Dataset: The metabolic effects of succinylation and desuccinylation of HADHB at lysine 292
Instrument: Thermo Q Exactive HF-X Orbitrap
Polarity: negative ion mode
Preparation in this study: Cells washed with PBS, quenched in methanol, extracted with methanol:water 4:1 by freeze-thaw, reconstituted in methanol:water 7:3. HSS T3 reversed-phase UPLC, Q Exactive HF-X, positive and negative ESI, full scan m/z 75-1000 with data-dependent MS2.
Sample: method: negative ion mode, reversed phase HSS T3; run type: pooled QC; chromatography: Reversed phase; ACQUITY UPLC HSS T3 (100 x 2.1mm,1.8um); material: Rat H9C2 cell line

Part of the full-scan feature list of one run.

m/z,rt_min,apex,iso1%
264.0994,8.07,8.7e5,-
164.0452,8.07,6.0e5,-
119.0341,8.08,6.3e6,-
90.0085,8.08,5.1e6,-
307.2646,8.08,4.7e6,25
116.0241,8.08,4.5e6,-
91.0292,8.08,3.4e6,-
158.0467,8.08,2.8e6,-
117.0190,8.08,2.3e6,-
108.0192,8.08,2.3e6,-
143.0349,8.08,2.0e6,-
104.0245,8.08,1.8e6,-
148.0509,8.08,1.7e6,-
173.0825,8.08,1.5e6,-
227.1044,8.08,1.2e6,-
89.0135,8.08,1.2e6,-
149.0460,8.08,1.2e6,-
115.0389,8.08,1.1e6,-
120.0191,8.08,1.1e6,-
94.0035,8.08,1.1e6,-
146.0352,8.08,1.1e6,-
159.0304,8.08,1.0e6,-
136.0504,8.08,9.8e5,-
146.0468,8.08,9.7e5,-
170.0467,8.08,9.2e5,-
187.0730,8.08,9.1e5,-
179.0556,8.08,8.8e5,-
188.0573,8.08,8.6e5,-
150.0297,8.08,6.5e5,-
95.0239,8.08,6.5e5,-
111.0187,8.08,6.4e5,-
82.0287,8.08,6.2e5,-
174.0407,8.08,5.0e5,-
250.1439,8.08,4.5e5,-
138.0661,8.08,4.5e5,-
147.0665,8.09,6.0e6,7
171.0666,8.09,5.7e6,10
132.0554,8.09,5.6e6,-
213.0887,8.09,5.0e6,9
121.0506,8.09,4.5e6,-
159.0669,8.09,4.3e6,-
225.0885,8.09,3.9e6,-
198.0781,8.09,3.6e6,-
184.0623,8.09,2.8e6,-
237.0894,8.09,2.3e6,-
210.0773,8.09,2.3e6,-
211.0726,8.09,2.2e6,-
196.0616,8.09,2.1e6,-
252.1004,8.09,2.1e6,-
188.0934,8.09,2.0e6,-
169.0514,8.09,2.0e6,-
239.1044,8.09,1.9e6,-
144.0559,8.09,1.9e6,-
212.0939,8.09,1.9e6,-
183.0664,8.09,1.9e6,-
200.0936,8.09,1.8e6,-
155.0350,8.09,1.7e6,-
105.0448,8.09,1.6e6,-
146.0712,8.09,1.5e6,-
161.0824,8.09,1.5e6,-
173.0460,8.09,1.4e6,-
223.0733,8.09,1.4e6,-
160.0622,8.09,1.4e6,-
199.0725,8.09,1.4e6,-
182.0467,8.09,1.3e6,-
174.0779,8.09,1.3e6,-
134.0589,8.09,1.3e6,-
185.0824,8.09,1.2e6,-
148.0616,8.09,1.1e6,-
156.0555,8.09,1.0e6,-
161.0455,8.09,1.0e6,-
142.0402,8.09,9.9e5,-
266.1154,8.09,9.8e5,-
224.0932,8.09,9.6e5,-
202.0728,8.09,9.3e5,-
279.1113,8.09,8.7e5,-
187.0620,8.09,8.4e5,-
240.0996,8.09,8.1e5,-
249.0890,8.09,7.7e5,-
276.0995,8.09,7.0e5,-
181.0508,8.09,6.9e5,-
190.0724,8.09,6.7e5,-
135.0668,8.09,6.5e5,-
291.1107,8.09,6.2e5,-
123.0553,8.09,6.2e5,-
195.0665,8.09,6.1e5,-
158.0713,8.09,6.1e5,-
115.0290,8.09,5.9e5,-
197.0824,8.09,5.5e5,-
243.0994,8.09,5.4e5,-
293.1264,8.09,5.2e5,-
162.0661,8.09,4.6e5,-
185.0459,8.12,5.3e5,-
160.0504,8.12,5.1e5,-
388.2516,8.13,5.4e5,-
511.4733,8.14,4.3e6,-
84.0081,8.14,4.2e6,-
255.2078,8.14,1.8e6,-
544.4496,8.14,1.3e6,34
420.2233,8.14,1.0e6,36
475.3647,8.14,7.6e5,-
883.5297,8.16,7.1e5,70
356.2635,8.17,2.8e6,30
600.5151,8.17,1.4e6,43
866.4983,8.17,6.7e5,-
791.4790,8.17,5.6e5,64
378.2237,8.17,5.5e5,-
770.4993,8.17,5.0e5,-
795.5211,8.18,1.7e6,-
885.5500,8.18,1.1e6,50
797.5263,8.18,1.1e6,60
679.4998,8.18,6.6e5,51
866.5115,8.18,5.7e5,-
496.3174,8.18,4.8e5,-
842.5010,8.18,4.7e5,-
601.5115,8.18,4.6e5,-
323.2578,8.19,3.7e6,21
776.5526,8.19,1.9e6,-
460.3434,8.19,7.7e5,-
701.5316,8.19,7.3e5,-
595.1561,8.19,5.9e5,-
613.5410,8.21,1.1e6,-
421.3678,8.21,8.5e5,-
112.0505,8.21,8.5e5,-
734.5133,8.22,6.6e5,43
639.5572,8.23,1.9e6,51
790.5360,8.23,9.7e5,-
281.2334,8.23,6.5e5,-
727.5423,8.23,4.3e5,-
351.2906,8.25,4.5e6,24
343.2507,8.25,2.6e6,-
307.2992,8.25,2.1e6,23
372.2754,8.25,2.0e6,19
464.3128,8.25,1.8e6,-
742.5389,8.25,1.3e6,37
339.2896,8.25,1.0e6,20
764.5196,8.25,1.0e6,45
283.2535,8.25,6.8e5,-
725.5246,8.25,6.7e5,-
768.5515,8.25,5.8e5,-
698.5150,8.25,5.7e5,-
627.5564,8.26,2.1e6,48
480.3096,8.26,8.3e5,-
762.5041,8.26,7.6e5,-
737.5358,8.26,5.9e5,-
760.5301,8.27,6.9e5,-
703.2203,8.28,2.1e6,36
778.5668,8.28,5.3e5,-
427.2981,8.30,5.5e6,27
333.2799,8.30,1.3e6,34
393.3098,8.30,4.9e5,-
601.5114,8.30,4.5e5,-
296.2589,8.31,1.8e6,25
338.2508,8.31,1.7e6,31
353.3046,8.31,8.8e5,-
866.4989,8.31,4.4e5,-
146.0712,8.32,7.5e5,-
307.2647,8.34,1.5e6,18
425.2019,8.34,1.5e6,27
106.0484,8.34,9.8e5,-
147.0837,8.34,8.7e5,-
106.0323,8.36,8.8e5,-
105.0447,8.36,8.3e5,-
509.4563,8.37,1.3e6,-
760.5193,8.37,6.2e5,-
679.5037,8.37,5.9e5,-
725.5351,8.37,4.4e5,-
733.4984,8.37,4.3e5,-
359.2960,8.39,5.1e5,-
91.0203,8.40,2.5e6,-
365.3042,8.40,6.8e5,-
283.1105,8.41,5.5e5,-
489.2768,8.42,5.6e6,29
297.0469,8.42,5.4e6,-
315.0742,8.42,4.7e6,20
149.0088,8.42,3.6e6,-
93.0002,8.42,3.3e6,-
645.1316,8.42,2.7e6,58
166.0391,8.42,2.1e6,11
167.0368,8.42,1.5e6,-
298.0467,8.42,1.4e6,-
225.0616,8.42,9.1e5,-
299.0437,8.42,8.0e5,-
478.3219,8.42,6.3e5,-
649.1264,8.42,5.7e5,-
396.3123,8.42,5.5e5,-
92.0205,8.42,5.2e5,-
150.0075,8.42,4.6e5,-
530.3476,8.42,4.3e5,-
570.4671,8.44,3.1e6,42
350.3049,8.44,8.2e5,-
321.2796,8.44,7.2e5,-
131.0350,8.45,5.9e6,-
171.0665,8.45,2.5e6,-
373.0432,8.45,2.1e6,36
724.5195,8.45,1.1e6,-
594.5096,8.45,9.8e5,43
143.0347,8.45,7.1e5,-
534.4888,8.45,6.7e5,39
530.3542,8.45,4.3e5,-
